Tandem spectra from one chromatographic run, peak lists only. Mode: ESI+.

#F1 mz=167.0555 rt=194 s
strong (>30%): 151.024
medium (5-30%): 133.013 149.044 152.025 167.056
weak (<5%): 73.047 75.028 91.059 93.037 115.002 134.015 153.020

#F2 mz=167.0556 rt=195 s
strong (>30%): 151.024
medium (5-30%): 133.014 149.045 152.025 167.056
weak (<5%): 73.049 75.028 91.058 93.038 115.002 134.015 150.046 153.022 156.997

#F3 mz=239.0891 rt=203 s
strong (>30%): 179.154 207.149
medium (5-30%): 96.069 109.076 193.135 208.153
weak (<5%): 95.062 123.091 163.029 165.136 180.156 239.091

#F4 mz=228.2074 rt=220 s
strong (>30%): 105.034 149.060
medium (5-30%): 95.052 106.036 109.100 149.033 150.065 151.113

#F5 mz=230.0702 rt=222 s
strong (>30%): 105.034 149.060
medium (5-30%): 95.050 106.037 150.063 179.001 197.013 215.023
weak (<5%): 77.040 160.992

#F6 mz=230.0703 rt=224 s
strong (>30%): 105.034 149.060
medium (5-30%): 106.037 150.064 179.002 197.012 215.023
weak (<5%): 77.040 95.051 160.991

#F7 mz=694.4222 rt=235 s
strong (>30%): 89.061 133.086 177.113
medium (5-30%): 87.046 111.044 113.057 131.073 137.059 155.069 195.121 239.149 243.125 283.173 287.151 305.159 327.202 331.176 349.178 375.204 393.210 437.237 481.260

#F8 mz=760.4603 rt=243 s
strong (>30%): 133.086 177.112
medium (5-30%): 87.043 89.061 111.045 113.060 131.069 155.072 175.099 221.140 239.152 309.190 327.202 349.182 371.232 393.214 415.258 437.238 459.283 463.252 481.266 569.317

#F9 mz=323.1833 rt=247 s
strong (>30%): 323.183
medium (5-30%): 191.153 249.114 249.151 261.197 266.167 294.160 305.174 307.240

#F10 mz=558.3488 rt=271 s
strong (>30%): 113.060 261.109 295.086 313.097 323.080 341.092
medium (5-30%): 103.076 133.086 177.056 179.001 197.013 215.024 255.053 262.115 305.133 314.105 323.182 324.085 342.095
weak (<5%): 147.099 163.078 321.165

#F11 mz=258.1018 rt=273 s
strong (>30%): 105.034 163.076
medium (5-30%): 106.038 164.079 197.012 215.022
weak (<5%): 95.050 160.992 179.002

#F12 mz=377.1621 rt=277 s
strong (>30%): 197.012 215.023 258.102 295.086
medium (5-30%): 105.034 145.070 160.991 179.001 191.062 197.082 206.087 209.068 216.024 259.104 277.077 296.087 313.097
weak (<5%): 154.076 157.052 198.013 255.056 314.101

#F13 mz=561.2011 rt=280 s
strong (>30%): 215.025 261.111 295.084 313.095 323.081 341.091
medium (5-30%): 163.077 178.998 197.013 216.023 262.115 277.070 296.092 314.102 321.167 322.148 323.181 324.080 342.095 399.111 417.117

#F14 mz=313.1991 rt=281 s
strong (>30%): 313.200
medium (5-30%): 105.037 149.057 179.002 197.010 215.026 271.152
weak (<5%): 133.102 269.162

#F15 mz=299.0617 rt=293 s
strong (>30%): 283.031 299.062
medium (5-30%): 131.053 225.043 265.021 266.998 267.999 281.052 282.053 284.029 285.026
weak (<5%): 91.058 105.035 173.061 226.042 229.001 248.986 265.988 266.019 268.985

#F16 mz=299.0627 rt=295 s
strong (>30%): 267.001 283.030 299.060
medium (5-30%): 131.058 225.042 226.045 265.021 268.997 281.054 282.049 284.031 285.030
weak (<5%): 91.058 109.100 145.069 268.001

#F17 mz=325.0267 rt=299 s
strong (>30%): 148.995 167.006 185.016 297.030 299.011 315.043 317.024
medium (5-30%): 130.984 150.975 168.984 186.997 215.019 227.036 243.003 279.025 279.095 281.001 282.004 305.028 316.045 318.026 319.021

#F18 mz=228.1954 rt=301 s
strong (>30%): 210.012 212.011 226.043
medium (5-30%): 95.087 105.035 109.101 137.097 149.060 153.091 169.043 192.001 193.001 193.999 197.990 198.975 200.103 207.036 208.033 209.029 211.007 213.010 225.043

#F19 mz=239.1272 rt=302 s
strong (>30%): 105.034 225.043
medium (5-30%): 106.036 163.075 207.030 209.012 226.043 227.025
weak (<5%): 107.085 119.048 191.001

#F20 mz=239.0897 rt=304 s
strong (>30%): 105.034 225.042
medium (5-30%): 77.041 95.051 106.036 111.083 119.049 163.077 167.004 207.032 209.007 226.041 227.020

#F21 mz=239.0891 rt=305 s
strong (>30%): 105.034
medium (5-30%): 95.048 121.102 123.081 163.077 192.139 209.011 225.043

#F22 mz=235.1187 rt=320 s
strong (>30%): 151.025 169.035
medium (5-30%): 105.037 133.012 135.030 137.008 152.024 153.041 155.017 155.069 170.036 171.015 171.137 173.084 193.070

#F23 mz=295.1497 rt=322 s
strong (>30%): 160.076 171.138 188.071
medium (5-30%): 108.082 115.055 142.064 146.063 189.075

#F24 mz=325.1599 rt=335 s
strong (>30%): 98.985
medium (5-30%): 116.995 123.117 174.990 215.023 265.140 323.147 323.183 325.162

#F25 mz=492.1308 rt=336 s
strong (>30%): 492.131
medium (5-30%): 115.087
weak (<5%): 261.111 351.302 369.315 489.088

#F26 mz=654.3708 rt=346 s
strong (>30%): 113.061
medium (5-30%): 114.063 437.196 438.197
weak (<5%): 157.087 244.262 287.155 419.223 654.371

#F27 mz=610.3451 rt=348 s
strong (>30%): 113.060
medium (5-30%): 114.063 311.257 324.143 437.192
weak (<5%): 608.410

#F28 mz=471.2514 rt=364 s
strong (>30%): 311.259 431.219 447.183
medium (5-30%): 120.968 176.995 195.002 228.979 261.109 312.263 337.105 351.255 413.208 429.172 432.220 448.189 465.194
weak (<5%): 210.968 308.945 311.195 326.973 423.173 469.188

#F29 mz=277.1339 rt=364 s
strong (>30%): 142.065 277.133
medium (5-30%): 91.055 115.053 118.066 132.079 143.074 146.061 160.076 170.060 171.067 233.109 249.140
weak (<5%): 210.972

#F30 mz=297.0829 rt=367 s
strong (>30%): 225.043 266.999 283.031
medium (5-30%): 226.044 227.027 248.989 265.020 266.021 268.000 268.996 281.051 282.052 284.032 285.028
weak (<5%): 73.048 91.058 207.032 209.013 229.002 247.011

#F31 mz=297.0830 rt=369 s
strong (>30%): 225.043 267.000 283.031
medium (5-30%): 73.048 226.044 227.028 248.989 265.020 266.020 267.999 268.996 281.052 282.052 284.031 285.028
weak (<5%): 91.058 207.032 209.013 223.028 229.002

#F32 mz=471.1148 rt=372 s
strong (>30%): 471.117
medium (5-30%): 287.006 299.255 357.065 431.222
weak (<5%): 358.064 405.159

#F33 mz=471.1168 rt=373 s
strong (>30%): 471.117
medium (5-30%): 299.261 305.065 357.067 358.061 371.053 431.221
weak (<5%): 261.110 299.222 300.262 405.162 468.363

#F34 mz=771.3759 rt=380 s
strong (>30%): 771.377
weak (<5%): 113.059 313.274 769.407 769.464

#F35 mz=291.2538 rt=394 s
strong (>30%): 211.027 225.044 227.023
medium (5-30%): 89.060 149.055 190.999 193.016 207.030 209.011 212.028 213.027 226.043 228.022 229.021
weak (<5%): 133.086 194.017 210.008 245.025

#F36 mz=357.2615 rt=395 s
strong (>30%): 357.264
medium (5-30%): 105.033 163.077

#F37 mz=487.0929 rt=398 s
strong (>30%): 313.273 487.093
medium (5-30%): 223.068 225.048 227.040 257.250 314.278 361.025 401.173 419.178 437.185
weak (<5%): 226.043 301.057 315.285 359.042 360.027 383.158 431.080 438.194 442.201

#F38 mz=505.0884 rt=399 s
strong (>30%): 167.056 195.004 400.986 418.995 419.997 420.994 459.251
medium (5-30%): 73.048 149.045 150.046 313.275 339.292 340.296 379.281 401.986 402.975 403.969 422.002 441.238 451.204 460.254 503.355

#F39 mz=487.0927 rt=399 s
strong (>30%): 313.274 487.095
medium (5-30%): 155.011 225.047 227.044 301.062 302.053 314.277 419.177 420.183 437.189
weak (<5%): 85.100 95.086 109.102 173.025 226.042 257.250 299.072 300.060 383.159 438.191 447.255

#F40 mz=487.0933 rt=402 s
strong (>30%): 313.275
medium (5-30%): 155.011 314.276 419.179 487.093
weak (<5%): 98.985 173.020 239.240 257.251 301.060 437.188 447.247

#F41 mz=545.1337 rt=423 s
strong (>30%): 545.134
weak (<5%): 225.048 227.041 361.022 379.087 431.086

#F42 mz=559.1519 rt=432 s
strong (>30%): 559.151
medium (5-30%): 89.060 133.084 177.116 209.118 223.064 237.111 261.110 355.074 357.080 371.231 556.357 556.846 557.357

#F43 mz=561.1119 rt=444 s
strong (>30%): 561.110
medium (5-30%): 283.266 299.060 300.063 301.062
weak (<5%): 133.088 223.064 224.064 225.060 302.060

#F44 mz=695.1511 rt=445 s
strong (>30%): 695.151
medium (5-30%): 133.085 184.077 283.262 455.085 529.102 693.477
weak (<5%): 284.272 456.079 664.909 693.386

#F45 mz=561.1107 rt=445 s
strong (>30%): 561.111
medium (5-30%): 223.065 225.067 283.263 300.057 301.059
weak (<5%): 111.045 133.088 225.047 261.107 299.065

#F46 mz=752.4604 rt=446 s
strong (>30%): 283.264 752.453
medium (5-30%): 89.060 133.085 177.112 284.268 437.239 481.267 749.440 749.947 750.453
weak (<5%): 113.061 199.095 243.120 261.129 331.181 393.207 547.273

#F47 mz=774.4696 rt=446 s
strong (>30%): 283.264 774.464
medium (5-30%): 89.059 133.085 177.112 284.266 437.237 481.272 525.291 771.452 771.959 772.463
weak (<5%): 287.147 305.160 393.212 412.312 752.464 772.962

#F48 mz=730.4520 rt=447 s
strong (>30%): 283.264
medium (5-30%): 89.062 133.087 155.072 177.114 284.268 305.159 481.262 525.286 727.429 727.937 728.435
weak (<5%): 111.044 287.150 393.207 439.251

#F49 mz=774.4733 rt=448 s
strong (>30%): 283.263 774.468
medium (5-30%): 89.060 133.086 177.111 284.268 481.266 525.289 771.452 771.966 772.456
weak (<5%): 131.074 155.072 243.124 305.160 331.176 349.188 393.213 437.236 507.280 569.313 772.961

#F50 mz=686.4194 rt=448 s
strong (>30%): 283.264 686.415
medium (5-30%): 89.062 133.086 284.266 331.172 683.411 683.906 684.409
weak (<5%): 309.274 393.209 437.243 481.265 684.910

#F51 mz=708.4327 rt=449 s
strong (>30%): 283.264 708.429
medium (5-30%): 89.062 133.087 284.268 437.236 705.421 705.921 706.410
weak (<5%): 87.045 109.102 131.070 177.112 239.239 287.150 309.279 331.179 393.204 463.253 481.267 525.285 706.918

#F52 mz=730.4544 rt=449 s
strong (>30%): 283.263
medium (5-30%): 89.059 133.085 177.112 284.267 305.159 437.237 481.255 727.431 727.939 728.434
weak (<5%): 155.069 217.104 239.146 239.240 243.124 261.130 287.156 309.284 393.208 525.293 728.935

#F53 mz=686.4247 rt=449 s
strong (>30%): 283.263
medium (5-30%): 89.059 133.088 284.266 309.277 481.263 683.403 683.909 684.396 684.909
weak (<5%): 87.045 95.086 239.153 349.176 393.208 437.232 475.002

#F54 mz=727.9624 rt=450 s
strong (>30%): 283.264
medium (5-30%): 89.061 133.085 177.112 239.236 284.268 393.210 481.264 525.292
weak (<5%): 155.067 243.126 261.132 287.153 305.160 349.187 437.238 724.436

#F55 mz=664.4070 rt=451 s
strong (>30%): 283.264 664.402
medium (5-30%): 89.061 133.089 284.264 309.278 339.285 425.217 661.389 661.890 662.398
weak (<5%): 155.073 177.113 239.238 243.124 287.148 310.275 375.204 393.203 411.365 437.234 622.021

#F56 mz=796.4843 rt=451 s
strong (>30%): 283.264 796.480
medium (5-30%): 133.087 177.114 284.266 437.234 793.469 793.975 794.475
weak (<5%): 87.046 89.061 199.098 239.236 255.232 291.236 311.296 481.265 482.270 525.291 569.315 752.447 774.467

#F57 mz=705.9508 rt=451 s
strong (>30%): 283.264
medium (5-30%): 89.060 133.086 177.113 243.125 284.269 309.283 437.236 481.256
weak (<5%): 95.087 155.070 239.153 239.234 291.231 311.293 375.201 393.205 418.989 438.238 482.279 503.302 525.290

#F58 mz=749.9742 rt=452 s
strong (>30%): 283.264
medium (5-30%): 89.061 133.086 177.113 239.238 284.269 331.176 481.271
weak (<5%): 131.069 175.098 221.139 239.144 255.226 283.177 287.159 309.276 311.296 393.212 437.234 500.373 525.287 547.333

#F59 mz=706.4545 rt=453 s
strong (>30%): 283.264
medium (5-30%): 89.062 133.087 177.112 284.268 309.282 437.236 481.266 525.289
weak (<5%): 111.044 149.044 205.109 223.063 239.095 239.234 247.207 291.233 349.191 375.203 418.992 477.001 490.055

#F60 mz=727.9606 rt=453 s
strong (>30%): 283.265
medium (5-30%): 89.060 133.086 284.267 331.178
weak (<5%): 87.048 111.047 137.061 177.112 217.103 239.150 239.240 255.231 261.129 287.143 305.159 309.289 311.277 393.208 437.240 481.268 482.268

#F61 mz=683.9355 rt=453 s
strong (>30%): 283.263
medium (5-30%): 89.061 133.085 177.115 284.268 437.234
weak (<5%): 111.044 151.095 184.074 217.106 239.234 287.151 309.280 349.184 393.200 481.266 525.276

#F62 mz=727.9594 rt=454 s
strong (>30%): 283.264
medium (5-30%): 89.061 133.086 284.267 481.258
weak (<5%): 109.104 134.086 155.070 157.082 177.113 199.097 221.139 239.239 255.235 283.188 285.265 287.147 349.191 375.211 437.245 525.284 569.313

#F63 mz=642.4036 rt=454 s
strong (>30%): 283.264
medium (5-30%): 89.060 131.070 133.087 177.113 251.080 284.268 309.281 313.274 419.230 639.375 639.888 640.380 640.882
weak (<5%): 134.090 285.276 310.287

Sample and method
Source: Leptospira
Acquired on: maXis
Sample: medium: medium with vitamin B12; method: C18 LC-MS/MS positive mode, maXis; strain: Manilae
Data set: Leptospira-media-test
Repository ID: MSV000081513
